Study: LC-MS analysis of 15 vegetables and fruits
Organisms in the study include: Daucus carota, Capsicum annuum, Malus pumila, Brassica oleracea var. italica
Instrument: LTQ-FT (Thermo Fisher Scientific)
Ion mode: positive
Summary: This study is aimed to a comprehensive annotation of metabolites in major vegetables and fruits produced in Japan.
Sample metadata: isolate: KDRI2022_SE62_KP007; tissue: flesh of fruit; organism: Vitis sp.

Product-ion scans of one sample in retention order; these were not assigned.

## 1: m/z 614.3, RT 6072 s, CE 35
221.3 <0.03>
254.3 <0.02>
265.0 <0.03>
279.3 <0.02>
283.3 <0.03>
305.7 <0.02>
307.3 <0.21>
308.7 <0.04>
327.1 <0.03>
335.2 <0.02>
371.1 <0.03>
396.7 <0.03>
415.3 <1.00>
420.1 <0.02>
428.2 <0.02>
529.6 <0.02>
533.4 <0.02>
546.4 <0.03>
553.9 <0.02>
565.0 <0.02>
567.6 <0.06>
568.6 <0.03>
572.3 <0.03>
579.2 <0.03>
583.0 <0.02>
595.5 <0.16>
596.5 <0.14>
597.3 <0.40>

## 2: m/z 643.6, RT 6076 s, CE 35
269.2 <0.04>
283.5 <0.07>
308.3 <0.08>
309.5 <0.05>
315.0 <0.03>
334.5 <0.07>
335.5 <1.00>
336.5 <0.26>
339.3 <0.03>
343.2 <0.03>
371.1 <0.03>
385.0 <0.05>
392.7 <0.04>
397.4 <0.03>
399.4 <0.04>
489.1 <0.04>
509.9 <0.04>
573.4 <0.03>
574.9 <0.04>
583.4 <0.05>
585.4 <0.04>
597.6 <0.05>
607.6 <0.10>
609.3 <0.05>
624.3 <0.04>
625.3 <0.45>
626.4 <0.15>
643.7 <0.15>

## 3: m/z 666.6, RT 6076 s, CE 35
311.5 <0.18>
337.2 <0.14>
341.0 <0.08>
389.4 <0.48>
396.4 <0.11>
399.2 <0.11>
406.6 <0.10>
415.2 <0.18>
417.5 <0.15>
434.7 <0.15>
467.7 <0.07>
481.1 <0.09>
495.6 <0.09>
498.7 <0.15>
499.5 <0.07>
551.3 <0.10>
575.1 <0.08>
579.3 <0.07>
583.4 <0.09>
597.2 <0.24>
607.4 <0.09>
611.1 <0.10>
611.8 <0.09>
621.2 <0.07>
631.6 <0.14>
635.3 <0.11>
649.2 <1.00>
650.0 <0.37>

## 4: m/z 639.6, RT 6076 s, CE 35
205.0 <0.04>
228.6 <0.04>
249.2 <0.08>
253.0 <0.04>
283.3 <0.04>
287.1 <0.03>
333.5 <0.10>
369.3 <0.19>
371.3 <0.29>
387.1 <0.08>
389.3 <0.66>
391.1 <0.03>
397.4 <0.03>
405.1 <0.05>
406.6 <0.11>
407.2 <0.22>
411.4 <0.03>
430.1 <0.06>
539.3 <0.04>
547.2 <0.03>
551.1 <0.03>
565.4 <0.05>
579.3 <0.06>
593.1 <0.03>
604.3 <0.03>
611.5 <0.53>
621.0 <0.38>
621.6 <1.00>

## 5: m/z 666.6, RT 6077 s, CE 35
310.3 <0.50>
312.3 <0.42>
337.1 <0.18>
341.3 <0.17>
376.8 <0.33>
389.9 <0.30>
415.8 <0.21>
417.2 <0.22>
438.7 <0.21>
467.5 <0.17>
469.5 <0.30>
472.5 <0.17>
476.4 <0.24>
503.8 <0.28>
512.9 <0.33>
522.5 <0.21>
569.0 <0.19>
584.2 <0.22>
601.6 <0.20>
608.8 <0.32>
622.6 <0.50>
623.6 <0.21>
625.6 <0.28>
633.2 <0.33>
640.6 <0.47>
649.8 <1.00>
650.6 <0.90>
651.4 <0.30>

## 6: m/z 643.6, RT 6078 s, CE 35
242.9 <0.04>
266.2 <0.04>
282.9 <0.17>
286.5 <0.04>
308.5 <0.05>
335.3 <1.00>
336.4 <0.35>
364.5 <0.04>
371.0 <0.04>
374.2 <0.06>
379.2 <0.04>
430.5 <0.05>
435.6 <0.05>
510.7 <0.04>
524.1 <0.04>
539.6 <0.07>
541.6 <0.06>
555.2 <0.12>
569.5 <0.05>
585.5 <0.07>
597.7 <0.09>
608.1 <0.05>
611.2 <0.09>
624.9 <0.27>
625.6 <0.35>
626.5 <0.15>
628.6 <0.05>
643.6 <0.31>

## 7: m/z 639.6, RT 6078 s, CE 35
187.1 <0.04>
200.9 <0.03>
205.0 <0.04>
219.1 <0.06>
243.0 <0.02>
341.4 <0.02>
359.1 <0.02>
369.1 <0.12>
371.3 <0.26>
373.3 <0.04>
387.2 <0.07>
389.4 <0.46>
406.8 <0.34>
433.3 <0.02>
449.4 <0.04>
457.5 <0.02>
481.5 <0.02>
563.4 <0.04>
565.5 <0.02>
583.6 <0.03>
593.4 <0.03>
597.6 <0.03>
603.3 <0.05>
611.0 <0.04>
611.6 <0.33>
620.9 <0.10>
621.5 <1.00>
622.6 <0.02>

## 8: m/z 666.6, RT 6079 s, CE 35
227.2 <0.11>
255.1 <0.23>
283.2 <0.11>
303.3 <0.17>
305.9 <0.12>
310.3 <0.37>
348.1 <0.11>
389.3 <0.20>
390.4 <0.19>
400.7 <0.15>
407.5 <0.22>
414.8 <0.11>
430.2 <0.23>
500.4 <0.11>
519.9 <0.16>
548.5 <0.13>
549.5 <0.12>
598.6 <0.26>
605.5 <0.61>
612.5 <0.23>
618.5 <0.15>
622.7 <1.00>
625.3 <0.18>
633.3 <0.29>
640.4 <0.19>
649.5 <0.32>
650.6 <1.00>
651.7 <0.24>

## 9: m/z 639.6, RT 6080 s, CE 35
186.9 <0.03>
189.0 <0.05>
201.1 <0.02>
205.1 <0.04>
233.1 <0.02>
243.3 <0.03>
249.4 <0.05>
337.0 <0.02>
369.3 <0.07>
371.4 <0.22>
373.4 <0.06>
387.2 <0.06>
389.3 <0.64>
406.6 <0.11>
407.2 <0.10>
425.2 <0.03>
430.1 <0.06>
441.3 <0.03>
550.8 <0.04>
562.8 <0.03>
564.9 <0.02>
579.5 <0.02>
592.9 <0.03>
603.4 <0.03>
604.6 <0.02>
611.6 <0.27>
621.5 <1.00>
622.5 <0.02>

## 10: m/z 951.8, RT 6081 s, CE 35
349.4 <0.01>
431.1 <0.18>
433.1 <0.04>
449.0 <0.03>
459.5 <0.02>
463.4 <0.01>
517.1 <0.01>
535.4 <0.01>
561.4 <0.02>
565.5 <0.01>
583.1 <0.02>
607.4 <0.01>
627.5 <0.01>
657.5 <0.05>
660.2 <0.02>
665.6 <0.02>
683.5 <0.02>
697.8 <0.01>
701.5 <0.06>
724.4 <0.01>
747.2 <0.02>
891.5 <0.05>
892.9 <0.02>
932.8 <0.02>
935.8 <1.00>
936.6 <0.01>
951.7 <0.03>

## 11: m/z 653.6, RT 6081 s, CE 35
201.2 <0.09>
215.2 <0.24>
219.1 <0.09>
265.3 <0.10>
279.3 <0.06>
299.2 <0.06>
323.4 <0.11>
345.5 <0.08>
355.3 <0.16>
369.2 <0.08>
371.3 <0.14>
383.3 <0.59>
389.3 <0.16>
401.3 <0.17>
407.0 <0.13>
423.1 <0.11>
439.4 <0.28>
471.3 <0.07>
565.3 <0.10>
583.1 <0.06>
592.9 <0.07>
599.8 <0.10>
611.8 <0.10>
617.0 <0.07>
625.5 <0.06>
635.1 <1.00>
635.7 <0.87>
636.4 <0.07>

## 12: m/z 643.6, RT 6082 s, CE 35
220.8 <0.13>
293.5 <0.17>
310.2 <0.08>
311.1 <0.09>
331.1 <0.08>
335.5 <0.66>
336.5 <0.83>
337.5 <0.23>
344.7 <0.20>
349.4 <0.17>
372.4 <0.09>
413.6 <0.19>
474.2 <0.10>
505.2 <0.12>
523.3 <0.54>
538.5 <0.16>
546.7 <0.09>
568.6 <0.24>
581.4 <0.23>
585.6 <0.25>
590.6 <0.19>
591.3 <0.20>
598.7 <0.10>
609.0 <0.32>
625.9 <0.18>
626.8 <1.00>
627.6 <0.60>
643.4 <0.23>

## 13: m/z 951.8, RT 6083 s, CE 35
307.2 <0.02>
327.4 <0.01>
385.3 <0.04>
431.0 <0.21>
437.8 <0.01>
447.3 <0.01>
449.2 <0.03>
471.9 <0.02>
535.5 <0.01>
621.6 <0.02>
697.6 <0.09>
700.8 <0.01>
701.7 <0.03>
713.2 <0.02>
779.8 <0.02>
833.6 <0.02>
893.8 <0.02>
913.7 <0.02>
917.9 <0.01>
933.3 <0.07>
934.1 <0.02>
935.8 <1.00>
937.0 <0.01>
951.9 <0.01>

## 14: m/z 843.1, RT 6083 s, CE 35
279.2 <0.38>
287.7 <0.21>
316.1 <0.21>
363.3 <0.28>
379.3 <0.40>
451.1 <0.26>
527.9 <0.33>
528.5 <0.21>
529.5 <0.45>
531.6 <0.55>
589.9 <0.38>
591.7 <0.44>
614.7 <0.25>
653.8 <0.28>
655.6 <0.24>
676.8 <0.57>
708.6 <0.38>
717.0 <0.27>
730.4 <0.21>
761.5 <0.33>
793.8 <0.27>
796.4 <0.93>
797.0 <0.30>
801.7 <0.38>
804.8 <0.30>
806.4 <0.38>
824.8 <1.00>
825.5 <0.54>

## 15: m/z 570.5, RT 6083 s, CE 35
177.1 <0.03>
220.6 <0.02>
221.3 <0.01>
283.2 <0.02>
327.3 <0.06>
371.2 <1.00>
521.2 <0.02>
551.6 <0.08>
552.8 <0.21>
553.4 <0.28>

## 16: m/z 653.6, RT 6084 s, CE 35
201.1 <0.14>
205.0 <0.05>
215.0 <0.12>
219.1 <0.07>
313.3 <0.07>
315.1 <0.05>
323.4 <0.08>
327.4 <0.07>
331.2 <0.05>
332.9 <0.06>
341.4 <0.05>
351.5 <0.05>
355.4 <0.13>
369.3 <0.17>
371.0 <0.09>
373.3 <0.08>
383.3 <0.52>
388.6 <0.04>
389.5 <0.16>
401.2 <0.15>
406.8 <0.13>
429.3 <0.04>
439.3 <0.10>
599.7 <0.07>
604.2 <0.04>
609.6 <0.05>
634.7 <0.19>
635.6 <1.00>

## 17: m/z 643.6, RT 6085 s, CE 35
227.1 <0.11>
283.2 <0.13>
308.3 <0.19>
309.2 <0.35>
327.4 <0.17>
335.4 <0.54>
336.5 <0.41>
337.5 <0.45>
371.3 <0.13>
373.2 <0.16>
375.5 <0.11>
438.6 <0.21>
454.5 <0.15>
510.0 <0.16>
522.9 <0.19>
523.6 <0.12>
556.2 <0.15>
574.2 <0.20>
577.1 <0.21>
579.5 <0.10>
586.1 <0.26>
590.5 <0.12>
591.3 <0.10>
608.6 <0.16>
609.6 <0.22>
626.2 <0.61>
627.1 <1.00>
643.6 <0.67>

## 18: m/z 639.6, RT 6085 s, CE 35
217.1 <0.03>
247.3 <0.05>
282.3 <0.89>
302.9 <0.03>
333.3 <0.08>
335.2 <0.03>
359.5 <0.04>
369.2 <0.13>
371.1 <0.37>
372.3 <0.10>
373.2 <0.05>
387.1 <0.07>
388.3 <0.04>
389.3 <0.23>
390.3 <0.16>
406.9 <0.27>
408.0 <0.16>
439.3 <0.04>
444.3 <0.04>
531.0 <0.03>
577.3 <0.05>
594.1 <0.05>
594.7 <1.00>
604.3 <0.03>
611.5 <0.20>
612.6 <0.21>
621.5 <0.79>
622.5 <0.84>

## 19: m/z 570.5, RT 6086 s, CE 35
177.0 <0.03>
221.1 <0.01>
265.1 <0.01>
283.3 <0.02>
327.2 <0.03>
371.2 <1.00>
507.5 <0.01>
520.4 <0.01>
525.2 <0.01>
535.1 <0.03>
551.5 <0.07>
552.6 <0.10>
553.3 <0.36>

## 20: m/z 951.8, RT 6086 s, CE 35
327.3 <0.03>
404.1 <0.05>
430.4 <0.03>
431.3 <0.18>
432.4 <0.13>
433.3 <0.05>
434.3 <0.05>
447.1 <0.07>
449.0 <0.11>
453.1 <0.03>
475.1 <0.04>
502.1 <0.03>
504.3 <0.04>
517.2 <0.03>
521.4 <0.04>
563.3 <0.02>
653.8 <0.02>
683.4 <0.07>
684.3 <0.07>
697.7 <0.09>
698.4 <0.08>
701.5 <0.08>
702.6 <0.10>
784.6 <0.05>
928.4 <0.05>
935.0 <0.09>
935.8 <0.86>
936.8 <1.00>

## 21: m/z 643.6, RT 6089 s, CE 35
308.4 <0.07>
309.4 <0.12>
313.3 <0.09>
316.9 <0.12>
335.4 <1.00>
336.4 <0.99>
337.4 <0.31>
345.1 <0.11>
351.4 <0.08>
370.2 <0.09>
371.9 <0.26>
379.1 <0.14>
451.3 <0.08>
459.3 <0.10>
493.1 <0.08>
523.1 <0.31>
526.2 <0.10>
556.2 <0.09>
567.1 <0.07>
591.5 <0.10>
600.7 <0.12>
608.4 <0.08>
609.8 <0.17>
623.5 <0.07>
626.5 <0.84>
627.3 <0.64>
627.9 <0.07>
643.8 <0.16>

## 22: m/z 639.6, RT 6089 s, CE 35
187.0 <0.10>
219.0 <0.04>
247.2 <0.12>
249.3 <0.09>
282.2 <1.00>
333.4 <0.14>
369.2 <0.11>
370.3 <0.05>
371.3 <0.12>
372.3 <0.10>
373.4 <0.07>
374.4 <0.04>
387.0 <0.08>
388.5 <0.12>
389.3 <0.37>
390.3 <0.31>
406.8 <0.25>
407.7 <0.07>
441.4 <0.05>
453.3 <0.05>
594.6 <0.99>
605.4 <0.04>
611.5 <0.31>
612.6 <0.21>
621.0 <0.06>
621.6 <0.87>
622.6 <0.65>
623.4 <0.11>

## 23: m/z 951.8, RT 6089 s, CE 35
291.4 <0.05>
373.3 <0.03>
431.1 <0.42>
432.0 <0.15>
433.0 <0.03>
447.3 <0.08>
449.1 <0.07>
465.2 <0.04>
472.1 <0.04>
489.5 <0.03>
502.9 <0.03>
517.3 <0.03>
562.4 <0.04>
655.3 <0.06>
683.4 <0.15>
697.7 <0.04>
698.4 <0.06>
701.3 <0.23>
702.3 <0.08>
702.9 <0.04>
724.5 <0.03>
871.0 <0.06>
892.7 <0.04>
923.9 <0.07>
933.4 <0.04>
934.3 <0.07>
935.8 <1.00>
936.9 <0.99>

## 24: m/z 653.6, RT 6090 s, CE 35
187.0 <0.07>
191.0 <0.11>
201.1 <0.15>
205.1 <0.09>
215.1 <0.15>
216.1 <0.11>
219.1 <0.08>
265.3 <0.08>
317.2 <0.11>
341.2 <0.07>
351.3 <0.08>
355.3 <0.18>
369.4 <0.10>
370.3 <0.08>
383.3 <0.79>
384.4 <0.36>
389.3 <0.11>
390.5 <0.07>
401.3 <0.20>
402.4 <0.07>
407.7 <0.13>
586.8 <0.07>
608.4 <0.07>
618.8 <0.10>
619.6 <0.09>
635.7 <0.11>
636.5 <1.00>
637.3 <0.23>

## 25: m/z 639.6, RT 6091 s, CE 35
186.9 <0.03>
247.2 <0.08>
249.3 <0.05>
265.3 <0.09>
282.3 <0.91>
283.3 <0.04>
308.6 <0.03>
329.4 <0.03>
333.4 <0.05>
335.4 <0.05>
369.4 <0.14>
371.2 <0.26>
372.2 <0.10>
373.3 <0.04>
387.0 <0.05>
389.1 <0.36>
390.3 <0.23>
406.3 <0.06>
407.0 <0.16>
408.0 <0.17>
411.8 <0.03>
594.6 <1.00>
605.0 <0.03>
611.6 <0.10>
612.5 <0.14>
621.5 <0.78>
622.5 <0.65>
623.4 <0.07>

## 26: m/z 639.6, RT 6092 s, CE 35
265.3 <0.08>
282.3 <0.57>
283.3 <0.34>
311.5 <0.05>
333.5 <0.20>
334.7 <0.05>
335.6 <0.26>
359.4 <0.06>
371.2 <0.07>
372.4 <0.12>
373.3 <0.09>
389.3 <0.11>
390.1 <0.20>
391.2 <0.13>
406.6 <0.05>
468.3 <0.05>
558.7 <0.06>
594.6 <0.11>
595.7 <1.00>
596.5 <0.05>
605.5 <0.09>
606.5 <0.08>
611.9 <0.08>
612.6 <0.32>
613.6 <0.10>
622.5 <0.57>
623.5 <0.50>
624.6 <0.12>

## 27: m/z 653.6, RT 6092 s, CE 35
201.1 <0.26>
203.1 <0.10>
215.1 <0.12>
218.9 <0.13>
233.2 <0.14>
327.1 <0.13>
333.3 <0.13>
355.1 <0.18>
369.3 <0.23>
370.4 <0.17>
371.3 <0.13>
372.7 <0.17>
383.3 <1.00>
384.2 <0.21>
389.4 <0.15>
401.3 <0.36>
402.2 <0.12>
406.8 <0.09>
407.5 <0.15>
431.6 <0.10>
439.3 <0.10>
440.3 <0.15>
594.5 <0.09>
597.1 <0.09>
600.6 <0.10>
635.6 <0.36>
636.5 <0.85>
637.3 <0.19>

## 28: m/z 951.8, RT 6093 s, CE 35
335.4 <0.02>
358.9 <0.04>
389.7 <0.02>
431.4 <0.16>
432.3 <0.13>
437.5 <0.01>
449.2 <0.03>
450.5 <0.05>
466.4 <0.02>
503.2 <0.02>
627.6 <0.02>
630.2 <0.02>
635.7 <0.02>
656.3 <0.03>
683.2 <0.04>
697.5 <0.11>
698.6 <0.05>
701.4 <0.17>
702.3 <0.11>
770.6 <0.02>
787.4 <0.02>
790.2 <0.05>
868.5 <0.02>
894.8 <0.01>
896.0 <0.03>
933.4 <0.02>
935.8 <1.00>
936.9 <0.69>

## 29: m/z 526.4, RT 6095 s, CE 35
177.2 <0.01>
221.1 <0.02>
239.0 <0.03>
283.5 <0.01>
309.3 <0.01>
327.2 <1.00>
341.7 <0.01>
342.5 <0.01>
358.1 <0.02>
360.5 <0.01>
365.0 <0.02>
463.4 <0.01>
464.9 <0.01>
480.9 <0.01>
509.1 <0.67>
509.8 <0.01>

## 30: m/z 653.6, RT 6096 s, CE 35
201.1 <0.16>
202.0 <0.08>
205.1 <0.11>
215.0 <0.21>
229.3 <0.08>
233.1 <0.18>
303.2 <0.10>
341.1 <0.21>
355.1 <0.19>
369.4 <0.12>
371.4 <0.11>
383.3 <0.70>
384.3 <0.63>
389.1 <0.27>
390.4 <0.11>
399.3 <0.09>
401.2 <0.23>
402.4 <0.16>
407.0 <0.23>
408.3 <0.10>
439.4 <0.12>
458.5 <0.08>
600.6 <0.11>
618.3 <0.08>
619.5 <0.10>
635.6 <0.32>
636.5 <1.00>
637.3 <0.18>

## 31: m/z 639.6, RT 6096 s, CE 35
248.2 <0.09>
249.3 <0.07>
282.2 <1.00>
283.3 <0.47>
310.2 <0.08>
333.5 <0.18>
335.5 <0.14>
370.2 <0.12>
371.3 <0.09>
372.3 <0.15>
373.3 <0.09>
374.2 <0.06>
375.1 <0.05>
389.3 <0.14>
390.4 <0.26>
391.3 <0.09>
409.0 <0.12>
511.3 <0.05>
594.5 <0.13>
595.7 <0.90>
597.6 <0.06>
605.6 <0.06>
609.5 <0.07>
612.6 <0.24>
613.4 <0.19>
622.5 <0.68>
623.5 <0.81>
624.4 <0.11>

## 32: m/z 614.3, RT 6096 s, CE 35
254.2 <0.09>
282.2 <0.11>
283.4 <0.29>
305.3 <0.09>
307.3 <1.00>
308.3 <0.16>
327.4 <0.19>
351.3 <0.10>
404.5 <0.08>
415.3 <0.84>
430.7 <0.10>
437.5 <0.08>
460.3 <0.10>
487.5 <0.11>
504.4 <0.10>
519.2 <0.08>
551.2 <0.10>
565.2 <0.15>
567.8 <0.30>
572.3 <0.12>
577.9 <0.22>
578.8 <0.09>
579.4 <0.13>
582.2 <0.08>
583.6 <0.10>
595.4 <0.56>
596.5 <0.55>
597.3 <0.86>

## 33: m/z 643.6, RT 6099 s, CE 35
268.7 <0.02>
280.1 <0.02>
282.3 <0.03>
308.4 <0.07>
335.4 <1.00>
336.4 <0.25>
337.3 <0.02>
343.5 <0.02>
353.1 <0.03>
391.6 <0.02>
392.3 <0.02>
401.4 <0.03>
433.7 <0.04>
451.1 <0.02>
453.2 <0.03>
473.4 <0.05>
485.6 <0.02>
557.3 <0.02>
560.5 <0.04>
571.7 <0.03>
577.7 <0.02>
593.6 <0.03>
597.0 <0.08>
597.8 <0.03>
615.9 <0.02>
625.6 <0.30>
626.4 <0.03>
643.7 <0.04>

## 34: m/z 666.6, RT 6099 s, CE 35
194.1 <0.13>
233.2 <0.10>
279.1 <0.09>
282.4 <0.08>
310.4 <0.20>
319.2 <0.09>
327.2 <0.08>
337.3 <0.07>
390.3 <0.16>
399.6 <0.08>
407.3 <0.13>
416.3 <0.11>
417.4 <0.08>
500.4 <0.25>
511.4 <0.08>
566.7 <0.09>
570.4 <0.12>
595.3 <0.13>
604.9 <0.09>
606.8 <0.10>
622.7 <0.22>
623.5 <0.09>
626.3 <0.16>
632.7 <0.17>
634.4 <0.09>
638.3 <0.11>
649.7 <0.26>
650.6 <1.00>

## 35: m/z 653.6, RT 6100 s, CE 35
187.1 <0.09>
189.2 <0.11>
201.1 <0.38>
201.9 <0.11>
215.0 <0.25>
219.0 <0.20>
229.1 <0.20>
257.2 <0.10>
327.6 <0.13>
333.3 <0.11>
341.3 <0.28>
355.2 <0.34>
369.3 <0.27>
371.3 <0.15>
383.3 <1.00>
384.4 <0.25>
389.3 <0.33>
390.3 <0.11>
401.2 <0.31>
402.6 <0.11>
406.7 <0.09>
407.9 <0.12>
440.5 <0.15>
599.5 <0.09>
619.5 <0.15>
635.5 <0.26>
636.6 <0.99>
637.4 <0.11>

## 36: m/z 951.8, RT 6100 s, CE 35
310.2 <0.03>
312.2 <0.04>
389.2 <0.03>
431.1 <0.11>
432.2 <0.11>
433.7 <0.05>
446.9 <0.04>
448.9 <0.09>
465.1 <0.03>
490.2 <0.06>
624.9 <0.03>
630.8 <0.03>
698.6 <0.07>
699.7 <0.03>
702.4 <0.14>
708.6 <0.04>
756.7 <0.03>
764.6 <0.03>
778.1 <0.03>
851.9 <0.02>
853.5 <0.04>
865.8 <0.02>
887.4 <0.08>
889.0 <0.02>
917.7 <0.05>
935.7 <0.19>
936.8 <1.00>
937.8 <0.52>

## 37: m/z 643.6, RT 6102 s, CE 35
272.1 <0.04>
282.3 <0.07>
301.0 <0.05>
305.4 <0.04>
315.4 <0.04>
323.2 <0.04>
335.5 <1.00>
336.5 <0.27>
361.4 <0.05>
390.0 <0.05>
391.1 <0.08>
393.6 <0.04>
427.4 <0.06>
476.8 <0.06>
495.6 <0.04>
516.6 <0.05>
552.1 <0.05>
570.2 <0.04>
585.6 <0.10>
589.3 <0.04>
591.2 <0.04>
597.4 <0.30>
598.6 <0.07>
607.1 <0.06>
608.3 <0.10>
611.3 <0.05>
625.6 <0.57>
643.7 <0.12>

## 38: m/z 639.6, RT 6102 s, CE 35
187.0 <0.04>
191.1 <0.03>
203.1 <0.04>
205.1 <0.03>
253.0 <0.05>
308.3 <0.05>
312.6 <0.04>
341.3 <0.05>
369.3 <0.18>
371.3 <0.32>
373.3 <0.08>
386.5 <0.05>
387.3 <0.11>
389.3 <0.66>
406.8 <0.39>
411.4 <0.03>
429.9 <0.08>
443.4 <0.04>
537.1 <0.04>
541.6 <0.03>
551.3 <0.04>
583.6 <0.03>
593.2 <0.04>
593.8 <0.03>
603.3 <0.05>
611.6 <0.43>
620.7 <0.29>
621.6 <1.00>

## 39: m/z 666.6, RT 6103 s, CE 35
305.0 <0.09>
310.3 <0.36>
311.4 <0.10>
313.2 <0.11>
323.2 <0.10>
377.4 <0.10>
389.3 <0.24>
390.3 <0.09>
415.4 <0.10>
416.3 <0.12>
434.5 <0.08>
442.0 <0.08>
482.4 <0.11>
500.5 <0.23>
507.1 <0.08>
552.4 <0.14>
583.6 <0.13>
594.7 <0.10>
599.0 <0.08>
604.5 <0.10>
612.4 <0.12>
615.1 <0.10>
621.4 <0.10>
622.8 <0.47>
633.2 <0.31>
649.4 <0.68>
650.6 <1.00>
652.5 <0.08>

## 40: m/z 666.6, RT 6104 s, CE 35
301.0 <0.15>
311.3 <0.12>
335.2 <0.13>
363.3 <0.11>
368.6 <0.09>
396.6 <0.08>
413.5 <0.09>
428.4 <0.10>
457.9 <0.08>
461.5 <0.10>
468.2 <0.09>
477.4 <0.13>
498.3 <0.26>
505.6 <0.09>
592.5 <0.10>
603.3 <0.08>
606.3 <0.07>
609.8 <0.17>
610.6 <0.08>
617.2 <0.08>
618.0 <0.09>
620.0 <0.08>
625.6 <0.19>
630.3 <0.16>
631.3 <0.28>
635.7 <0.10>
648.2 <1.00>
649.2 <0.62>

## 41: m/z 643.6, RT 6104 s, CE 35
191.1 <0.02>
273.2 <0.02>
280.3 <0.02>
283.1 <0.06>
284.4 <0.02>
308.3 <0.07>
331.3 <0.03>
335.5 <1.00>
336.4 <0.23>
337.6 <0.06>
373.5 <0.02>
434.1 <0.03>
438.5 <0.03>
494.4 <0.02>
515.7 <0.05>
527.2 <0.03>
540.0 <0.03>
555.4 <0.09>
566.5 <0.05>
585.6 <0.15>
590.3 <0.04>
597.3 <0.04>
598.0 <0.03>
607.3 <0.02>
608.2 <0.04>
625.6 <0.37>
626.4 <0.11>
643.4 <0.07>

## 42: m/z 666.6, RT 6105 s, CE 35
239.2 <0.13>
310.3 <0.13>
319.2 <0.09>
330.2 <0.09>
337.5 <0.21>
374.5 <0.10>
385.1 <0.10>
389.4 <0.21>
390.3 <0.10>
405.1 <0.13>
407.8 <0.09>
410.4 <0.13>
440.7 <0.11>
499.9 <0.09>
560.8 <0.10>
577.5 <0.10>
599.6 <0.12>
605.1 <0.10>
612.6 <0.09>
622.7 <0.76>
632.2 <0.12>
633.1 <0.27>
633.7 <0.10>
636.2 <0.09>
637.0 <0.12>
639.7 <0.25>
650.1 <0.38>
650.7 <1.00>

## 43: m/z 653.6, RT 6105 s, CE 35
191.0 <0.07>
201.0 <0.15>
205.2 <0.06>
215.3 <0.14>
219.1 <0.06>
243.1 <0.07>
247.2 <0.13>
271.1 <0.07>
299.0 <0.06>
323.4 <0.14>
341.6 <0.08>
355.4 <0.12>
369.4 <0.08>
371.3 <0.09>
373.3 <0.07>
383.4 <0.85>
387.3 <0.06>
389.3 <0.15>
401.2 <0.42>
407.0 <0.17>
439.3 <0.12>
443.2 <0.09>
457.4 <0.07>
599.7 <0.06>
617.3 <0.10>
634.8 <0.59>
635.6 <1.00>
636.7 <0.06>

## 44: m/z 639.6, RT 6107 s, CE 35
215.0 <0.05>
221.0 <0.04>
249.1 <0.09>
291.4 <0.03>
301.4 <0.03>
308.3 <0.05>
315.5 <0.03>
331.2 <0.03>
341.2 <0.03>
359.1 <0.03>
368.7 <0.05>
369.4 <0.10>
371.2 <0.36>
373.3 <0.04>
386.6 <0.06>
387.3 <0.07>
389.3 <0.54>
391.0 <0.03>
406.5 <0.05>
407.1 <0.19>
430.0 <0.04>
536.7 <0.03>
553.3 <0.03>
579.4 <0.03>
603.8 <0.03>
611.5 <0.28>
620.8 <0.24>
621.5 <1.00>

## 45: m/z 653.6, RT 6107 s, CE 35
187.0 <0.11>
191.0 <0.16>
201.1 <0.20>
215.1 <0.24>
219.0 <0.15>
229.1 <0.08>
233.1 <0.09>
247.1 <0.07>
299.3 <0.09>
323.4 <0.11>
327.1 <0.13>
341.3 <0.15>
355.2 <0.24>
369.4 <0.08>
371.3 <0.07>
383.4 <0.85>
389.3 <0.19>
401.4 <0.30>
403.4 <0.08>
407.0 <0.11>
425.4 <0.09>
439.4 <0.20>
569.4 <0.07>
583.4 <0.08>
599.9 <0.11>
635.0 <1.00>
635.7 <0.97>
636.8 <0.08>

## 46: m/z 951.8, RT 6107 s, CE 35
429.4 <0.02>
431.2 <0.09>
432.3 <0.02>
433.3 <0.05>
446.9 <0.03>
449.2 <0.02>
472.1 <0.02>
491.2 <0.02>
502.9 <0.02>
620.6 <0.01>
665.6 <0.01>
683.3 <0.03>
694.0 <0.01>
697.6 <0.08>
701.4 <0.09>
782.7 <0.03>
805.4 <0.01>
852.9 <0.01>
863.5 <0.01>
865.6 <0.01>
893.9 <0.04>
910.0 <0.01>
915.3 <0.02>
917.8 <0.02>
933.6 <0.02>
935.1 <0.02>
935.9 <1.00>
951.7 <0.04>

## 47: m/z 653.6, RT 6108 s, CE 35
187.1 <0.08>
201.1 <0.16>
204.9 <0.10>
215.1 <0.13>
218.9 <0.06>
247.2 <0.11>
265.3 <0.14>
299.2 <0.06>
313.2 <0.11>
323.2 <0.07>
333.2 <0.10>
341.2 <0.15>
351.3 <0.08>
355.3 <0.22>
359.0 <0.10>
369.3 <0.11>
371.2 <0.12>
383.3 <0.98>
389.3 <0.25>
400.5 <0.09>
401.3 <0.32>
407.0 <0.26>
439.5 <0.11>
443.3 <0.06>
583.2 <0.06>
617.5 <0.08>
634.9 <0.59>
635.6 <1.00>

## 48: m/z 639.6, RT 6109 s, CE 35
189.0 <0.03>
203.1 <0.03>
249.2 <0.04>
329.2 <0.04>
341.4 <0.03>
369.1 <0.16>
371.3 <0.21>
373.0 <0.05>
386.1 <0.05>
387.4 <0.11>
388.8 <0.08>
389.4 <0.57>
393.3 <0.03>
400.9 <0.02>
406.8 <0.28>
411.5 <0.02>
430.2 <0.03>
455.5 <0.03>
513.3 <0.03>
523.3 <0.03>
565.4 <0.03>
589.2 <0.03>
593.4 <0.02>
603.3 <0.03>
608.5 <0.03>
611.6 <0.28>
620.9 <0.35>
621.5 <1.00>

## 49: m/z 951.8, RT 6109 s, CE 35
431.1 <0.13>
433.1 <0.02>
435.4 <0.02>
447.1 <0.04>
448.6 <0.02>
454.0 <0.01>
461.0 <0.02>
488.3 <0.02>
491.3 <0.02>
514.4 <0.02>
525.8 <0.01>
581.6 <0.02>
635.3 <0.02>
683.2 <0.01>
697.6 <0.14>
701.4 <0.05>
737.8 <0.02>
821.8 <0.01>
827.9 <0.03>
875.5 <0.01>
895.8 <0.01>
908.9 <0.02>
917.5 <0.03>
932.5 <0.01>
933.7 <0.04>
935.8 <1.00>
936.5 <0.01>
951.6 <0.02>

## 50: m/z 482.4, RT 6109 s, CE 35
184.2 <0.02>
188.8 <0.01>
193.3 <0.03>
229.0 <0.01>
283.2 <1.00>
295.5 <0.02>
297.1 <0.02>
338.2 <0.03>
364.4 <0.02>
386.4 <0.02>
399.6 <0.01>
405.4 <0.02>
406.2 <0.01>
409.4 <0.01>
419.2 <0.01>
420.0 <0.02>
425.4 <0.05>
438.3 <0.01>
446.5 <0.02>
464.4 <0.17>
465.2 <0.94>

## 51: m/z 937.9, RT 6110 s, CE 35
263.0 <0.13>
361.4 <0.15>
397.0 <0.09>
417.3 <1.00>
429.2 <0.13>
431.1 <0.27>
435.3 <0.35>
449.0 <0.07>
458.1 <0.09>
495.5 <0.15>
501.3 <0.07>
511.2 <0.09>
583.4 <0.13>
635.4 <0.09>
649.5 <0.07>
661.3 <0.13>
662.9 <0.09>
683.8 <0.08>
685.5 <0.17>
724.5 <0.08>
763.9 <0.12>
889.9 <0.08>
891.6 <0.40>
905.9 <0.12>
910.4 <0.23>
919.6 <0.33>
920.4 <0.10>
938.0 <0.12>
